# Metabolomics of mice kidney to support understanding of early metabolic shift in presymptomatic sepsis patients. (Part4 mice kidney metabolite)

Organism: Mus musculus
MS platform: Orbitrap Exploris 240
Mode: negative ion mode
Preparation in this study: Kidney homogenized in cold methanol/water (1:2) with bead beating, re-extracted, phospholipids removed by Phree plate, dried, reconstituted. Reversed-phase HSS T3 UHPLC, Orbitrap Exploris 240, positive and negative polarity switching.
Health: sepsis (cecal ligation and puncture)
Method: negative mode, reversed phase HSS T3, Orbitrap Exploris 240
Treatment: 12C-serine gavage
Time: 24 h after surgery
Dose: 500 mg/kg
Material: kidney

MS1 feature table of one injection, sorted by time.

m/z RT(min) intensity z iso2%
258.135 6.47 4.8e5 1 -
390.134 6.47 2.8e5 - -
314.209 6.47 2.7e5 1 -
534.294 6.47 2.2e5 - -
332.125 6.47 1.6e5 - -
389.223 6.47 1.1e5 - -
330.204 6.47 1.1e5 - -
392.183 6.47 1.0e5 - -
504.127 6.47 9.6e4 - -
163.040 6.47 8.6e4 - -
428.202 6.47 8.3e4 - -
919.456 6.47 7.6e4 - -
543.279 6.47 7.0e4 - -
388.094 6.48 3.9e5 - -
230.103 6.48 3.5e5 - -
586.271 6.48 2.9e5 - -
378.065 6.48 2.3e5 - -
508.255 6.48 2.3e5 1 -
357.214 6.48 2.2e5 - -
535.274 6.48 9.1e4 - -
616.331 6.48 7.1e4 - -
476.169 6.48 7.0e4 - -
332.165 6.49 4.8e5 1 -
898.501 6.49 1.8e5 - -
375.170 6.49 1.6e5 - -
502.245 6.49 1.4e5 - -
446.158 6.49 9.7e4 - -
891.480 6.49 8.7e4 - -
472.278 6.49 8.5e4 - -
319.097 6.49 7.7e4 - -
157.051 6.49 7.4e4 - -
428.251 6.49 6.7e4 - -
406.050 6.50 3.4e5 - -
166.051 6.50 3.2e5 - -
375.120 6.50 2.8e5 1 -
516.315 6.50 2.4e5 - -
201.077 6.50 2.0e5 - -
396.022 6.50 1.9e5 - -
364.162 6.50 1.8e5 - -
210.077 6.50 1.5e5 - -
113.061 6.50 7.0e4 - -
398.018 6.50 6.9e4 - -
644.305 6.51 3.1e5 1 -
189.113 6.51 2.8e5 - -
216.124 6.51 2.4e5 - -
681.839 6.51 1.3e5 2 -
513.268 6.51 1.0e5 - -
344.219 6.51 9.9e4 - -
233.103 6.51 9.1e4 - -
507.319 6.51 8.8e4 - -
271.166 6.51 8.7e4 - -
398.034 6.52 4.3e5 - -
377.133 6.52 3.5e5 - -
203.092 6.52 3.2e5 - -
374.128 6.52 2.9e5 - -
649.394 6.52 2.5e5 - -
294.102 6.52 2.5e5 - -
743.911 6.52 2.3e5 2 -
363.065 6.52 2.2e5 - -
331.128 6.52 2.0e5 - -
421.223 6.52 1.9e5 1 -
307.130 6.52 1.4e5 - -
390.170 6.52 1.3e5 - -
400.030 6.52 1.2e5 - -
529.294 6.52 1.2e5 - -
365.065 6.52 1.2e5 - -
448.241 6.52 1.0e5 - -
112.988 6.52 1.0e5 - -
390.002 6.52 9.3e4 - -
318.110 6.52 9.2e4 - -
427.219 6.52 8.3e4 - -
796.362 6.52 8.0e4 - -
151.040 6.52 7.3e4 - -
295.112 6.53 4.3e5 - -
364.188 6.53 2.5e5 1 -
598.235 6.53 1.3e5 - -
520.218 6.53 1.3e5 - -
443.251 6.53 1.2e5 - -
816.425 6.53 1.1e5 - -
674.854 6.53 1.1e5 - -
376.161 6.53 1.1e5 - -
404.068 6.53 9.3e4 - -
478.181 6.53 8.2e4 - -
654.395 6.53 8.0e4 - -
843.911 6.53 7.7e4 2 -
865.911 6.53 7.3e4 2 -
482.263 6.53 6.5e4 - -
671.343 6.53 6.4e4 - -
189.077 6.54 5.1e5 - -
358.198 6.54 4.5e5 - -
599.274 6.54 4.4e5 2 -
188.093 6.54 3.1e5 - -
489.236 6.54 2.7e5 - -
200.093 6.54 2.0e5 - -
387.127 6.54 1.4e5 - -
645.337 6.54 9.9e4 - -
382.135 6.54 8.8e4 - -
419.065 6.54 7.9e4 - -
378.203 6.54 7.0e4 - -
385.246 6.55 4.9e5 1 -
499.239 6.55 3.2e5 1 -
634.811 6.55 3.1e5 2 -
217.108 6.55 1.7e5 - -
272.114 6.55 1.6e5 - -
457.192 6.55 1.3e5 - -
577.249 6.55 1.2e5 - -
403.199 6.55 1.1e5 - -
373.188 6.55 1.0e5 - -
884.449 6.55 9.1e4 - -
145.051 6.55 7.9e4 - -
438.144 6.55 6.9e4 - -
213.077 6.57 1.3e5 - -
725.432 6.57 1.1e5 - -
780.916 6.57 8.9e4 2 -
240.124 6.57 8.6e4 - -
348.159 6.57 8.3e4 - -
558.240 6.57 7.3e4 - -
785.320 6.57 6.8e4 - -
476.168 6.57 6.7e4 - -
408.178 6.57 6.4e4 - -
444.196 6.58 4.5e5 - -
599.198 6.58 4.0e5 - -
654.335 6.58 2.9e5 2 -
521.181 6.58 2.4e5 - -
531.210 6.58 2.0e5 - -
548.200 6.58 1.9e5 - -
430.181 6.58 1.7e5 - -
544.187 6.58 1.4e5 - -
485.204 6.58 1.3e5 - -
375.171 6.59 2.1e5 - -
571.314 6.59 1.8e5 - -
422.193 6.59 1.3e5 - -
692.399 6.59 8.1e4 - -
805.432 6.59 7.1e4 - -
369.044 6.59 7.0e4 - -
544.372 6.60 5.2e5 - -
586.268 6.60 5.0e5 - -
458.212 6.60 4.4e5 1 -
380.196 6.60 4.3e5 1 -
415.220 6.60 3.6e5 1 32
357.164 6.60 3.6e5 - -
343.096 6.60 3.2e5 - -
576.238 6.60 3.0e5 - -
311.159 6.60 2.8e5 - -
390.225 6.60 2.2e5 - -
414.186 6.60 1.9e5 - -
344.219 6.60 1.6e5 - -
368.036 6.60 1.4e5 - -
333.068 6.60 1.3e5 - -
384.099 6.60 1.3e5 - -
372.099 6.60 1.3e5 - -
279.148 6.60 1.2e5 - -
345.097 6.60 1.2e5 - -
406.198 6.60 1.1e5 - -
379.146 6.60 1.1e5 - -
342.088 6.60 9.8e4 - -
413.204 6.60 9.7e4 - -
370.033 6.60 8.8e4 - -
456.294 6.60 8.2e4 - -
411.084 6.60 7.4e4 - -
199.181 6.60 7.0e4 - -
530.187 6.61 3.5e5 - -
444.226 6.61 2.9e5 1 -
479.190 6.61 1.8e5 - -
578.357 6.61 1.7e5 - -
286.130 6.61 1.5e5 - -
392.183 6.61 1.5e5 - -
452.171 6.61 1.3e5 - -
334.178 6.61 1.2e5 - -
462.200 6.61 1.1e5 - -
380.182 6.61 1.1e5 - -
400.170 6.61 1.1e5 - -
695.793 6.61 1.0e5 - -
475.177 6.61 9.5e4 - -
366.147 6.61 9.1e4 - -
615.409 6.61 8.7e4 - -
336.170 6.61 8.1e4 - -
847.085 6.61 7.9e4 3 -
272.150 6.61 7.6e4 - -
754.852 6.61 7.3e4 2 -
714.880 6.62 3.0e5 2 -
537.294 6.62 2.9e5 1 -
535.163 6.62 1.8e5 - -
725.316 6.62 1.8e5 2 -
387.225 6.62 1.7e5 - -
525.133 6.62 1.5e5 - -
259.119 6.62 1.4e5 - -
380.230 6.62 1.4e5 - -
498.167 6.62 1.3e5 - -
779.407 6.62 1.2e5 - -
493.267 6.62 1.1e5 - -
501.218 6.62 1.0e5 - -
527.251 6.62 8.8e4 - -
667.283 6.62 7.4e4 - -
486.258 6.62 6.9e4 - -
519.205 6.62 6.9e4 - -
333.113 6.63 5.0e5 - -
260.054 6.63 4.6e5 - -
564.304 6.63 4.3e5 - -
792.906 6.63 3.6e5 2 -
732.427 6.63 3.5e5 1 -
274.989 6.63 3.2e5 - -
157.087 6.63 3.0e5 - -
669.430 6.63 2.8e5 - -
485.223 6.63 2.3e5 1 -
783.424 6.63 2.3e5 1 -
863.508 6.63 2.2e5 - -
715.436 6.63 2.2e5 - -
328.042 6.63 2.0e5 - -
277.044 6.63 1.7e5 - -
407.206 6.63 1.6e5 - -
431.251 6.63 1.6e5 - -
417.235 6.63 1.5e5 - -
337.997 6.63 1.3e5 - -
608.213 6.63 1.3e5 - -
728.414 6.63 1.3e5 - -
290.107 6.63 1.1e5 - -
728.348 6.63 1.0e5 - -
483.928 6.63 1.0e5 - -
434.226 6.63 9.7e4 - -
354.041 6.63 9.7e4 - -
804.881 6.63 9.1e4 2 -
572.236 6.63 8.9e4 - -
327.968 6.63 8.4e4 - -
350.172 6.63 8.1e4 - -
244.119 6.63 8.1e4 - -
447.106 6.63 7.8e4 - -
185.082 6.63 7.1e4 - -
306.060 6.63 6.8e4 - -
291.991 6.64 4.6e5 - -
336.989 6.64 4.5e5 - -
274.130 6.64 4.1e5 - -
332.995 6.64 3.0e5 - -
283.082 6.64 2.4e5 - -
320.995 6.64 2.4e5 - -
375.131 6.64 2.3e5 - -
281.963 6.64 2.3e5 - -
568.205 6.64 2.2e5 - -
357.214 6.64 2.2e5 - -
421.137 6.64 1.9e5 - -
317.939 6.64 1.7e5 - -
949.396 6.64 1.6e5 2 -
326.960 6.64 1.5e5 - -
236.074 6.64 1.5e5 - -
429.236 6.64 1.4e5 - -
344.165 6.64 1.4e5 - -
916.452 6.64 1.4e5 - -
218.063 6.64 1.4e5 - -
421.210 6.64 1.3e5 - -
319.936 6.64 1.2e5 - -
802.431 6.64 1.1e5 1 -
323.010 6.64 1.1e5 - -
229.119 6.64 9.8e4 - -
255.089 6.64 7.3e4 - -
322.025 6.64 7.0e4 - -
858.383 6.64 7.0e4 - -
827.894 6.64 6.8e4 - -
279.084 6.65 3.0e5 - -
326.209 6.65 2.9e5 - -
159.066 6.65 2.9e5 - -
507.283 6.65 1.8e5 - -
489.124 6.65 1.6e5 - -
411.108 6.65 1.5e5 - -
360.178 6.65 1.1e5 - -
396.154 6.65 1.1e5 - -
512.230 6.65 7.5e4 - -
471.207 6.65 6.8e4 - -
522.257 6.65 6.4e4 - -
314.209 6.66 2.6e5 1 -
360.214 6.66 2.3e5 - -
357.178 6.66 2.3e5 - -
241.119 6.66 2.0e5 - -
518.186 6.66 1.9e5 - -
430.181 6.66 1.9e5 - -
350.185 6.66 1.7e5 - -
428.201 6.66 1.6e5 - -
328.224 6.66 1.6e5 - -
904.959 6.66 1.5e5 2 -
435.225 6.66 1.2e5 - -
488.273 6.66 1.2e5 - -
545.276 6.66 1.1e5 - -
433.257 6.66 8.8e4 - -
169.087 6.66 8.6e4 - -
443.251 6.66 8.3e4 - -
360.196 6.66 7.9e4 - -
598.270 6.66 7.9e4 - -
785.418 6.66 7.0e4 - -
456.283 6.68 3.4e5 - -
373.188 6.68 3.2e5 - -
260.150 6.68 3.0e5 - -
344.182 6.68 2.7e5 - -
449.240 6.68 2.4e5 - -
274.112 6.68 1.5e5 - -
445.231 6.68 1.3e5 - -
563.234 6.68 8.8e4 - -
391.198 6.68 7.6e4 - -
605.294 6.68 7.1e4 - -
378.065 6.69 5.2e5 1 31
357.164 6.69 5.0e5 1 -
586.268 6.69 5.0e5 - -
343.096 6.69 3.6e5 - -
311.159 6.69 3.2e5 - -
638.280 6.69 2.6e5 2 -
558.387 6.69 1.9e5 - -
394.198 6.69 1.7e5 - -
279.148 6.69 1.6e5 - -
333.068 6.69 1.5e5 - -
345.096 6.69 1.4e5 - -
238.070 6.69 1.4e5 - -
384.100 6.69 1.4e5 - -
368.036 6.69 1.2e5 - -
411.085 6.69 1.2e5 - -
372.099 6.69 1.2e5 - -
529.299 6.69 1.1e5 - -
754.375 6.69 1.0e5 - -
370.033 6.69 9.5e4 - -
270.007 6.69 9.2e4 - -
386.099 6.69 9.0e4 - -
485.298 6.69 8.6e4 - -
769.890 6.69 8.5e4 - -
328.149 6.69 7.8e4 - -
571.310 6.69 7.6e4 - -
214.108 6.70 3.8e5 1 -
358.198 6.70 3.5e5 1 -
261.125 6.70 3.4e5 - -
458.262 6.70 1.9e5 - -
414.167 6.70 1.5e5 - -
379.146 6.70 1.4e5 - -
487.109 6.70 1.3e5 - -
409.091 6.70 1.2e5 - -
633.365 6.70 1.1e5 - -
373.115 6.70 1.0e5 - -
572.256 6.70 1.0e5 - -
348.193 6.70 9.2e4 - -
419.121 6.70 8.3e4 - -
444.197 6.71 3.4e5 - -
446.287 6.71 3.1e5 - -
116.035 6.71 1.8e5 - -
334.123 6.71 1.8e5 - -
792.407 6.71 1.5e5 - -
425.163 6.71 1.5e5 1 -
503.179 6.71 1.3e5 - -
530.247 6.71 1.2e5 - -
572.306 6.71 9.6e4 - -
440.035 6.71 8.5e4 - -
517.325 6.71 8.1e4 - -
366.180 6.71 8.1e4 - -
784.493 6.71 7.8e4 - -
542.244 6.71 7.1e4 - -
409.106 6.71 6.5e4 - -
363.166 6.72 3.2e5 - -
212.093 6.72 3.2e5 - -
231.077 6.72 2.8e5 - -
228.124 6.72 2.6e5 - -
428.251 6.72 1.7e5 - -
477.159 6.72 1.6e5 - -
317.124 6.72 1.5e5 - -
521.334 6.72 1.5e5 1 -
627.297 6.72 9.1e4 - -
576.301 6.72 7.0e4 - -
549.282 6.72 6.9e4 - -
513.305 6.72 6.7e4 - -
405.251 6.73 2.9e5 1 -
518.335 6.73 2.0e5 - -
518.185 6.73 1.9e5 - -
131.071 6.73 1.8e5 - -
373.209 6.73 1.7e5 - -
676.295 6.73 1.5e5 - -
451.220 6.73 9.5e4 - -
318.149 6.73 9.3e4 - -
529.212 6.73 7.2e4 - -
371.230 6.74 3.8e5 1 -
350.172 6.74 3.7e5 1 -
259.130 6.74 3.5e5 - -
364.188 6.74 3.1e5 1 -
797.416 6.74 2.4e5 1 -
187.098 6.74 1.5e5 - -
242.103 6.74 9.8e4 - -
526.281 6.74 9.4e4 - -
225.008 6.74 9.3e4 - -
585.363 6.74 8.9e4 - -
442.267 6.74 8.7e4 - -
377.183 6.74 7.7e4 - -
685.389 6.74 7.6e4 - -
216.124 6.74 7.3e4 - -
602.232 6.74 6.7e4 - -
493.154 6.74 6.5e4 - -
334.177 6.75 3.4e5 1 -
414.180 6.75 2.8e5 1 36
492.196 6.75 2.7e5 1 -
486.257 6.75 1.8e5 - -
401.241 6.75 1.8e5 - -
258.135 6.75 1.4e5 - -
320.162 6.75 1.2e5 - -
441.199 6.75 1.1e5 - -
604.299 6.75 9.9e4 - -
207.012 6.75 9.5e4 - -
378.203 6.75 9.4e4 - -
570.275 6.75 7.7e4 - -
803.478 6.75 7.6e4 - -
